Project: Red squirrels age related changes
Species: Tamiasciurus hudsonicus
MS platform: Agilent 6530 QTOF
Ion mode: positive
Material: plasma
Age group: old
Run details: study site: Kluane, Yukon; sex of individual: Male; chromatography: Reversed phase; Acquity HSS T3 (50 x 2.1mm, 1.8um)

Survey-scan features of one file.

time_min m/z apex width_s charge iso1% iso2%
26.96 305.019 3.0e3 114 - - -
26.97 758.595 6.3e3 7 1 60 -
26.97 961.744 4.4e3 45 - - -
26.97 885.552 2.9e3 51 1 57 -
26.98 839.697 1.1e4 9 1 59 21
26.98 726.641 4.4e3 17 - - -
26.99 140.995 1.3e4 178 - - -
26.99 952.787 3.1e3 10 - - -
27.00 850.673 3.3e3 13 - - -
27.01 811.612 3.1e3 34 - - -
27.02 927.754 5.0e3 6 - - -
27.02 727.641 3.0e3 16 - - -
27.02 760.586 2.9e3 15 - - -
27.03 851.703 3.2e3 30 - - -
27.05 788.624 4.0e3 29 - - -
27.06 789.677 5.6e3 6 1 56 -
27.08 827.696 5.3e3 9 1 56 25
27.08 638.573 1.6e4 7 - - -
27.08 339.289 5.8e3 6 1 28 -
27.09 666.607 8.7e3 8 - - -
27.09 182.971 5.5e3 53 - - -
27.09 621.547 2.9e3 6 1 40 -
27.10 627.537 5.5e3 102 1 51 -
27.10 330.250 5.0e3 7 2 47 -
27.11 639.577 6.7e3 7 - - -
27.11 910.760 4.9e3 3 - - -
27.12 693.544 6.6e3 7 1 52 -
27.13 667.538 1.5e4 6 1 48 -
27.13 891.742 4.9e3 54 - - -
27.18 823.669 1.5e4 7 1 54 -
27.18 420.319 4.9e3 7 1 23 -
27.20 815.700 6.9e3 9 1 61 -
27.22 696.583 3.4e3 9 - - -
27.23 926.797 3.6e3 24 - - -
27.26 787.624 2.9e3 5 - - -
27.27 129.978 3.2e3 142 - - -
27.28 723.629 4.0e3 7 1 56 -
27.29 787.637 2.9e3 4 - - -
27.30 827.696 1.1e4 9 - - -
27.30 933.732 5.0e3 40 1 62 -
27.32 888.646 2.9e3 11 - - -
27.33 866.676 1.2e4 8 1 60 -
27.33 828.698 6.0e3 11 1 39 -
27.33 889.723 4.8e3 58 - - -
27.35 812.558 5.3e3 16 1 52 -
27.38 909.741 7.2e3 50 - - -
27.38 910.756 5.6e3 35 - - -
27.39 786.606 4.3e3 37 - - -
27.39 885.549 3.3e3 27 1 46 -
27.41 877.740 1.2e4 73 - - -
27.41 935.753 6.0e3 20 - - -
27.44 864.648 8.4e3 8 - - -
27.44 935.748 5.9e3 11 1 66 -
27.45 865.697 5.7e3 7 - - -
27.45 595.470 3.5e3 35 - - -
27.46 834.673 6.2e3 8 1 63 25
27.46 934.748 2.9e3 11 - - -
27.47 676.621 3.7e3 8 - - -
27.48 884.768 3.7e3 118 - - -
27.49 892.701 5.6e3 9 - - -
27.50 657.512 4.0e3 8 1 50 19
27.51 878.739 6.3e3 52 - - -
27.51 893.728 5.8e3 19 1 48 -
27.52 787.610 5.3e3 10 1 73 50
27.52 865.722 4.5e3 21 - - -
27.52 913.743 4.3e3 52 - - -
27.53 143.031 3.8e3 147 - - -
27.53 687.570 1.3e4 22 1 54 17
27.55 669.549 1.7e4 11 1 47 -
27.57 870.749 3.9e3 51 - - -
27.58 622.615 1.7e4 7 1 49 12
27.58 695.697 3.0e3 5 1 59 -
27.58 604.602 1.0e4 7 1 46 14
27.59 135.926 3.8e3 155 - - -
27.59 891.734 3.4e3 6 - - -
27.62 868.688 9.9e3 10 1 62 -
27.63 890.730 3.1e3 9 - - -
27.64 910.560 2.8e3 4 - - -
27.65 911.736 1.3e4 50 - - -
27.65 870.738 4.1e3 5 1 69 -
27.65 975.751 3.1e3 52 1 55 -
27.67 876.743 1.4e4 65 - - -
27.67 952.756 6.6e3 73 1 66 -
27.67 891.743 3.4e3 14 - - -
27.68 912.752 8.1e3 55 - - -
27.71 951.743 1.0e4 68 - - -
27.71 949.733 8.3e3 49 - - -
27.71 696.583 2.9e3 23 - - -
27.72 908.774 8.3e3 110 - - -
27.74 950.738 5.9e3 48 - - -
27.74 915.712 5.8e3 49 1 65 -
27.74 176.953 5.2e3 173 - - -
27.77 673.587 3.3e3 39 - - -
27.79 630.619 8.5e3 7 - - -
27.80 648.630 1.6e4 7 1 50 13
27.80 672.594 8.2e3 7 1 39 14
27.80 174.957 7.9e3 175 - - -
27.81 631.622 4.2e3 8 - - -
27.83 376.313 3.6e3 8 1 40 -
27.85 961.746 3.8e3 63 - - -
27.87 813.627 3.5e3 8 1 61 -
27.89 683.528 1.5e4 7 1 45 -
27.93 101.965 5.3e3 178 - - -
27.94 913.763 3.3e3 16 1 58 -
27.94 910.594 2.9e3 6 - - -
27.97 427.328 6.1e3 10 2 53 -
27.98 837.685 1.8e4 7 1 52 19
28.01 955.773 3.3e3 84 - - -
28.03 619.529 5.2e3 8 - - -
28.06 885.672 3.8e3 13 - - -
28.09 929.762 1.2e4 121 - - -
28.12 699.541 3.6e3 20 1 58 -
28.13 182.972 5.3e3 49 - - -
28.14 841.716 3.6e3 13 1 67 35
28.16 927.801 6.2e3 60 - - -
28.19 687.571 1.9e4 20 1 52 -
28.19 885.669 4.1e3 8 1 67 -
28.22 624.631 4.8e3 8 1 57 -
28.23 646.612 5.5e3 9 - - -
28.23 697.591 3.0e3 31 1 45 -
28.24 898.786 1.6e4 66 - - -
28.24 689.576 3.3e3 24 - - -
28.24 129.979 3.0e3 44 - - -
28.25 696.595 3.8e3 26 - - -
28.26 703.559 3.9e3 26 1 36 16
28.29 702.554 1.1e4 22 - - -
28.29 633.509 1.0e4 9 1 43 13
28.30 899.784 1.1e4 64 - - -
28.30 857.709 3.9e3 4 1 36 -
28.31 926.814 8.5e3 66 - - -
28.33 935.740 9.7e3 48 - - -
28.33 856.726 7.6e3 10 - - -
28.34 697.594 3.0e3 28 - - -
28.35 690.637 5.1e3 7 1 52 20
28.35 668.656 4.8e3 7 - - -
28.38 930.770 8.4e3 109 1 62 -
28.38 305.019 3.2e3 53 - - -
28.39 135.926 2.8e3 27 - - -
28.40 936.743 6.2e3 48 - - -
28.43 141.959 1.3e4 178 - - -
28.44 605.550 3.2e3 9 - - -
28.44 877.766 2.9e3 4 - - -
28.47 74.097 3.9e3 123 - - -
28.49 847.591 3.8e3 8 - - -
28.49 618.620 7.5e3 8 1 49 16
28.50 636.630 1.4e4 9 1 48 12
28.58 603.536 3.9e3 45 1 42 -
28.59 844.682 5.5e3 13 1 69 -
28.59 912.798 3.3e3 11 - - -
28.61 825.690 3.0e3 19 - - -
28.62 938.754 1.3e4 32 1 43 -
28.64 932.786 3.8e3 33 1 79 37
28.64 895.738 4.7e3 86 - - -
28.64 829.688 4.5e3 12 1 66 -
28.66 693.561 3.2e3 13 - - -
28.68 856.744 7.7e3 18 - - -
28.68 889.731 5.4e3 21 - - -
28.68 897.760 3.9e3 49 - - -
28.69 928.815 6.2e3 43 - - -
28.69 922.756 4.9e3 19 - - -
28.69 167.068 2.8e3 27 - - -
28.70 890.744 3.8e3 24 - - -
28.70 914.802 3.1e3 33 - - -
28.70 608.999 3.0e3 77 - - -
28.71 174.971 6.9e3 6 - - -
28.71 173.974 5.6e3 6 - - -
28.71 940.021 5.5e3 7 - - -
28.71 159.992 4.8e3 6 - - -
28.71 138.976 3.4e3 6 - - -
28.72 900.795 1.0e4 44 - - -
28.72 921.749 7.1e3 47 - - -
28.72 659.530 6.5e3 3 1 46 -
28.72 857.743 3.3e3 20 - - -
28.74 141.000 9.8e3 6 - - -
28.74 659.693 6.6e3 6 1 49 -
28.74 74.088 3.4e3 6 - - -
28.74 141.964 1.2e4 6 - - -
28.74 901.052 1.0e4 6 - - -
28.74 931.035 6.9e3 7 1 71 -
28.75 902.993 1.6e4 6 - - -
28.75 899.036 1.1e4 7 - - -
28.75 99.965 1.1e4 6 - - -
28.75 897.011 5.1e3 6 - - -
28.75 142.995 4.7e3 6 - - -
28.75 923.012 4.7e3 12 - - -
28.76 927.071 6.7e3 6 - - -
28.76 895.991 4.8e3 7 - - -
28.76 133.934 4.2e3 3 - - -
28.76 933.052 3.9e3 6 - - -
28.77 930.033 1.1e4 7 - - -
28.77 186.998 1.1e4 6 - - -
28.77 909.027 7.4e3 6 1 40 -
28.77 889.976 6.5e3 4 1 59 -
28.77 929.066 6.4e3 7 - - -
28.77 923.022 5.1e3 6 - - -
28.77 880.993 5.0e3 6 - - -
28.77 101.961 4.4e3 6 - - -
28.77 693.738 3.4e3 6 - - -
28.79 145.960 1.3e4 6 - - -
28.79 856.981 8.0e3 6 - - -
28.79 673.754 6.3e3 7 - - -
28.79 829.903 3.9e3 6 - - -
28.79 893.997 3.5e3 6 - - -
28.79 877.987 3.1e3 6 - - -
28.79 697.771 3.0e3 5 - - -
28.80 882.763 1.1e4 11 1 62 -
28.80 899.786 6.3e3 10 - - -
28.80 159.982 4.9e3 10 - - -
28.80 933.781 3.1e3 10 - - -
28.81 145.955 1.3e4 10 1 11 -
28.81 927.764 8.4e3 2 - - -
28.81 877.742 3.5e3 5 - - -
28.82 176.953 4.5e3 10 - - -
28.82 949.741 3.3e3 10 - - -
28.83 138.972 3.0e3 10 - - -
28.84 829.691 4.1e3 2 1 56 -
28.84 925.764 3.3e3 12 - - -
28.84 786.605 3.0e3 10 1 63 -
28.84 141.959 1.2e4 10 - - -
28.84 101.965 4.6e3 10 - - -
28.85 186.982 1.1e4 10 - - -
28.85 929.773 1.1e4 11 1 60 -
28.85 919.743 6.2e3 10 - - -
28.85 939.758 4.6e3 10 - - -
28.85 719.577 3.5e3 10 1 52 -
28.86 856.747 9.0e3 10 - - -
28.87 174.958 7.1e3 10 - - -
28.87 167.011 6.3e3 10 - - -
28.87 915.743 3.2e3 8 - - -
28.89 896.762 5.4e3 10 - - -
28.89 876.744 4.2e3 7 - - -
28.89 932.787 4.0e3 11 - - -
28.89 683.570 3.0e3 7 - - -
28.89 173.961 5.4e3 10 - - -
28.89 182.973 5.1e3 10 - - -
28.89 953.759 3.8e3 10 - - -
28.89 143.032 3.6e3 10 - - -
28.89 603.535 3.1e3 10 1 49 -
28.90 855.744 1.5e4 10 - - -
28.91 893.749 4.1e3 10 - - -
28.92 928.786 8.8e3 8 - - -
28.92 879.745 7.8e3 4 - - -
28.92 895.743 4.8e3 11 - - -
28.92 909.774 3.0e3 10 1 56 -
28.93 951.748 8.0e3 10 1 72 -
28.93 889.731 7.4e3 10 - - -
28.93 922.763 6.4e3 12 - - -
28.93 829.705 6.4e3 5 - - -
28.93 877.734 4.0e3 5 - - -
28.93 666.618 3.6e3 10 - - -
28.93 155.003 2.9e3 10 - - -
28.95 899.033 7.5e3 17 1 64 -
28.95 167.023 6.7e3 24 - - -
28.95 927.058 4.2e3 22 - - -
28.96 855.978 1.5e4 24 - - -
28.96 142.995 4.4e3 24 - - -
28.97 926.791 3.8e3 4 - - -
28.98 938.014 1.6e4 14 - - -
28.98 882.002 1.5e4 24 1 63 -
28.98 186.998 1.2e4 24 - - -
28.98 940.021 5.2e3 12 - - -
28.98 891.977 3.2e3 25 - - -
28.98 934.039 3.1e3 21 - - -
28.99 145.960 1.3e4 24 - - -
28.99 856.982 9.1e3 25 - - -
28.99 909.025 7.7e3 25 - - -
28.99 931.035 6.0e3 25 - - -
28.99 920.003 5.1e3 25 - - -
28.99 155.011 2.9e3 24 - - -
28.99 182.987 4.7e3 12 - - -
29.01 174.970 6.4e3 24 - - -
29.01 825.919 3.8e3 23 1 57 -
29.01 857.984 3.6e3 24 1 37 -
29.01 138.976 3.5e3 24 - - -
29.03 169.996 5.0e3 24 - - -
29.03 176.967 4.9e3 24 - - -
29.03 159.992 4.8e3 24 - - -
29.04 933.044 4.1e3 25 - - -
29.04 786.814 3.2e3 24 - - -
29.05 141.964 1.2e4 24 - - -
29.05 876.972 4.7e3 13 - - -
29.06 901.052 1.2e4 26 - - -
29.06 305.068 3.1e3 24 - - -
29.07 683.724 6.1e3 23 1 50 -
29.07 885.019 4.3e3 24 - - -
29.08 922.268 8.2e3 24 1 28 -
29.09 889.976 7.5e3 24 1 73 -
29.09 898.013 4.4e3 24 - - -
29.10 895.986 6.4e3 10 - - -
29.12 74.088 3.7e3 24 - - -
29.14 897.008 6.3e3 24 - - -
29.14 143.037 3.7e3 24 - - -
29.15 895.973 8.1e3 10 - - -
29.18 894.966 9.2e3 10 - - -
29.18 917.993 3.2e3 25 - - -
29.19 182.990 4.6e3 14 - - -
29.19 101.961 4.5e3 24 - - -
29.19 916.999 2.9e3 18 - - -
29.19 923.026 1.0e4 24 1 57 -
29.19 954.025 4.7e3 22 - - -
29.19 925.052 4.0e3 24 - - -
29.19 720.766 3.1e3 24 - - -
29.23 141.000 9.7e3 24 - - -
29.23 910.019 3.5e3 27 1 66 -
29.23 167.079 2.9e3 24 - - -
29.24 953.021 8.5e3 26 - - -
29.27 685.720 1.3e4 8 1 48 -
29.28 182.987 4.8e3 8 - - -
29.29 877.971 1.0e4 21 - - -
29.29 876.966 5.1e3 10 - - -
29.29 981.022 3.3e3 8 1 64 -
29.29 952.017 1.3e4 25 - - -
29.30 910.022 3.7e3 4 - - -
29.31 893.999 6.6e3 25 - - -
29.32 370.426 8.4e3 24 - - -
29.32 932.034 6.0e3 22 - - -
29.32 880.991 5.7e3 25 - - -
29.32 721.775 3.1e3 24 - - -
29.32 927.037 3.1e3 3 - - -
29.33 930.028 1.6e4 26 - - -
29.33 871.945 1.2e4 6 1 35 -
29.33 875.956 8.7e3 25 - - -
29.33 719.762 6.2e3 26 - - -
29.35 883.772 5.5e3 29 - - -
29.35 895.749 4.1e3 23 - - -
29.35 687.559 3.3e3 29 - - -
29.36 855.743 1.3e4 29 1 59 -
29.36 889.732 6.4e3 29 1 72 -
29.36 896.763 5.6e3 31 1 64 -
29.36 938.762 2.9e3 23 - - -
29.38 900.801 1.2e4 29 - - -
29.38 174.957 6.2e3 29 - - -
29.38 923.782 5.7e3 30 1 68 -
29.38 629.551 5.1e3 7 - - -
29.38 884.776 3.8e3 29 - - -
29.38 721.590 3.3e3 29 - - -
29.39 173.962 5.4e3 29 - - -
29.39 176.953 4.0e3 29 - - -
29.39 892.701 2.9e3 8 - - -
29.39 719.576 6.6e3 29 - - -
29.39 937.757 4.4e3 31 - - -
29.40 908.771 7.0e3 29 - - -
29.40 930.767 6.0e3 29 - - -
29.41 140.995 9.0e3 29 - - -
29.41 952.753 8.5e3 19 1 54 24
29.41 101.965 4.4e3 29 - - -
29.41 857.749 3.2e3 29 - - -
29.44 956.756 4.7e3 11 1 70 -
29.44 74.097 3.6e3 29 - - -
29.44 155.003 3.1e3 29 - - -
29.44 142.990 4.0e3 29 - - -
29.45 909.756 3.8e3 22 - - -
29.46 167.012 6.4e3 29 - - -
29.48 673.587 1.7e4 9 - - -
29.48 951.752 1.2e4 29 - - -
29.48 393.298 3.8e3 29 - - -
29.48 720.581 3.7e3 29 - - -
29.49 933.751 3.9e3 11 1 61 68
29.54 169.984 4.9e3 29 - - -
29.55 182.973 4.4e3 22 - - -
29.56 633.638 7.7e3 10 1 26 -
29.58 145.955 1.2e4 29 1 9 -
29.59 632.636 1.6e4 10 - - -
29.59 933.753 3.8e3 10 - - -
29.60 138.972 3.1e3 29 - - -
29.62 143.032 3.8e3 29 - - -
29.64 683.541 1.7e4 22 1 51 -
29.67 186.982 1.1e4 29 1 12 -
29.68 924.036 5.6e3 2 - - -
29.68 856.979 4.7e3 4 - - -
29.69 667.622 5.1e3 29 - - -
29.70 167.068 3.1e3 24 - - -
29.71 881.756 9.7e3 24 - - -
29.72 819.634 8.6e3 16 - - -
29.73 931.020 5.3e3 2 - - -
29.74 924.036 5.1e3 3 - - -
29.75 141.959 1.3e4 29 - - -
29.75 909.764 3.3e3 5 - - -
29.76 370.356 1.0e4 29 - - -
29.76 922.776 9.4e3 30 - - -
29.76 795.629 2.9e3 17 - - -
29.76 953.763 2.9e3 5 - - -
29.77 919.746 4.1e3 30 1 85 -
29.77 950.808 3.1e3 29 - - -
29.77 305.020 2.9e3 29 - - -
29.78 924.791 3.5e3 10 - - -
29.79 932.778 5.2e3 30 - - -
29.79 893.756 8.5e3 29 1 66 -
29.79 891.724 3.7e3 29 - - -
29.79 933.768 3.3e3 9 - - -
29.81 182.973 3.9e3 3 - - -
29.81 955.776 2.9e3 29 - - -
29.82 877.728 1.4e4 34 1 58 -
29.82 881.756 1.1e4 7 1 47 -
29.82 931.773 8.6e3 10 - - -
29.82 825.695 3.9e3 29 1 67 -
29.82 874.783 3.3e3 15 - - -
29.87 932.032 9.1e3 3 - - -
29.91 885.020 2.9e3 5 - - -
